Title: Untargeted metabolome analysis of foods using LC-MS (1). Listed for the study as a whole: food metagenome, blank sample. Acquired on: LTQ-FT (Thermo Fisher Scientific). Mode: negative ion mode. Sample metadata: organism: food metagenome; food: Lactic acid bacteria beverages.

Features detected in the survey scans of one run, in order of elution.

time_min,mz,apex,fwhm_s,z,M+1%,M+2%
12.65,784.211,1.6e4,30,-,-,-
12.65,177.040,1.5e4,10,-,-,-
12.65,1155.360,1.3e4,28,2,91,-
12.65,805.160,1.2e4,26,-,-,-
12.65,873.273,1.2e4,49,-,-,-
12.65,381.087,1.2e4,18,-,-,-
12.65,1145.307,9.7e3,44,-,-,-
12.65,561.151,7.9e3,35,-,-,-
12.65,281.088,7.5e3,42,-,-,-
12.65,263.077,7.3e3,45,-,-,-
12.65,1109.306,7.1e3,10,-,-,-
12.65,426.125,5.9e3,47,-,-,-
12.68,1065.828,2.1e4,14,-,-,-
12.68,767.187,1.6e4,16,-,-,-
12.68,827.268,1.1e4,18,-,-,-
12.68,529.159,1.0e4,18,-,-,-
12.68,221.067,6.9e3,51,-,-,-
12.68,729.278,6.0e3,51,-,-,-
12.68,781.226,5.8e3,53,-,-,-
12.68,383.120,5.6e3,19,-,-,-
12.71,1179.372,2.1e4,9,-,-,-
12.71,1236.388,1.7e4,18,-,-,-
12.71,644.218,1.4e4,18,-,-,-
12.71,559.163,1.3e4,17,-,-,-
12.71,1066.328,1.3e4,16,-,-,-
12.71,370.108,1.2e4,14,-,-,-
12.71,984.299,1.2e4,25,-,-,-
12.71,583.129,9.0e3,36,-,-,-
12.71,894.764,8.9e3,34,-,-,-
12.71,729.266,8.8e3,46,-,-,-
12.71,161.046,8.4e3,52,-,-,-
12.71,643.196,7.5e3,11,-,-,-
12.71,642.166,6.0e3,21,-,-,-
12.71,491.154,5.4e3,9,-,-,-
12.74,857.242,2.0e4,28,-,-,-
12.74,833.279,1.7e4,9,-,-,-
12.74,439.093,5.5e3,50,-,-,-
12.74,473.151,5.1e3,31,-,-,-
12.77,440.080,1.3e4,69,-,-,-
12.77,781.179,1.3e4,16,-,-,-
12.77,285.083,1.2e4,22,-,-,-
12.77,638.216,1.2e4,32,-,-,-
12.77,592.209,9.4e3,19,-,-,-
12.77,734.141,7.5e3,20,-,-,-
12.77,439.070,6.3e3,20,-,-,-
12.77,727.290,4.6e3,11,-,-,-
12.80,763.192,2.8e4,44,-,-,-
12.80,835.123,2.3e4,8,-,-,-
12.80,622.221,2.2e4,11,-,-,-
12.80,607.082,1.7e4,8,-,-,-
12.80,1028.823,6.1e3,15,-,-,-
12.80,653.215,5.9e3,13,-,-,-
12.83,628.187,2.4e4,15,1,28,31
12.83,873.214,1.7e4,24,1,55,-
12.83,521.069,1.4e4,14,-,-,-
12.83,1131.370,1.4e4,12,-,-,-
12.83,690.187,1.2e4,20,-,-,-
12.83,286.070,1.1e4,21,-,-,-
12.83,356.120,9.9e3,8,-,-,-
12.83,523.047,8.4e3,9,-,-,-
12.83,348.070,7.7e3,10,-,-,-
12.83,707.184,7.1e3,38,-,-,-
12.83,723.666,5.7e3,16,-,-,-
12.83,563.183,5.2e3,18,-,-,-
12.83,431.104,5.1e3,18,-,-,-
12.83,523.067,3.9e3,16,-,-,-
12.87,591.118,2.9e4,14,1,17,-
12.87,591.178,2.6e4,20,-,-,-
12.87,933.235,1.9e4,12,-,-,-
12.87,951.306,1.8e4,19,1,41,-
12.87,447.126,1.6e4,16,-,-,-
12.87,863.186,1.3e4,14,-,-,-
12.87,424.929,1.2e4,40,-,-,-
12.87,1104.779,1.2e4,11,-,-,-
12.87,858.246,8.8e3,25,-,-,-
12.87,447.143,8.7e3,18,-,-,-
12.87,449.382,6.1e3,37,-,-,-
12.87,474.147,5.4e3,14,-,-,-
12.87,441.072,4.8e3,38,-,-,-
12.90,943.257,2.8e4,44,1,40,-
12.90,771.241,1.3e4,24,-,-,-
12.90,256.094,9.0e3,12,-,-,-
12.90,965.288,8.6e3,14,-,-,-
12.90,566.158,8.1e3,21,-,-,-
12.90,704.238,6.3e3,12,-,-,-
12.90,819.145,5.8e3,18,-,-,-
12.93,782.293,1.5e4,14,1,35,-
12.93,573.168,7.1e3,16,-,-,-
12.93,537.063,7.0e3,36,-,-,-
12.93,933.295,7.0e3,18,-,-,-
12.93,514.189,6.1e3,12,-,-,-
12.93,263.078,5.4e3,24,-,-,-
12.93,440.177,5.3e3,18,-,-,-
12.93,539.608,4.1e3,30,-,-,-
12.97,613.762,1.8e4,14,-,-,-
12.97,290.088,1.4e4,12,-,-,-
12.97,552.387,1.3e4,16,-,-,-
12.97,424.916,1.1e4,18,-,-,-
12.97,764.195,1.1e4,24,-,-,-
12.97,713.236,8.1e3,12,-,-,-
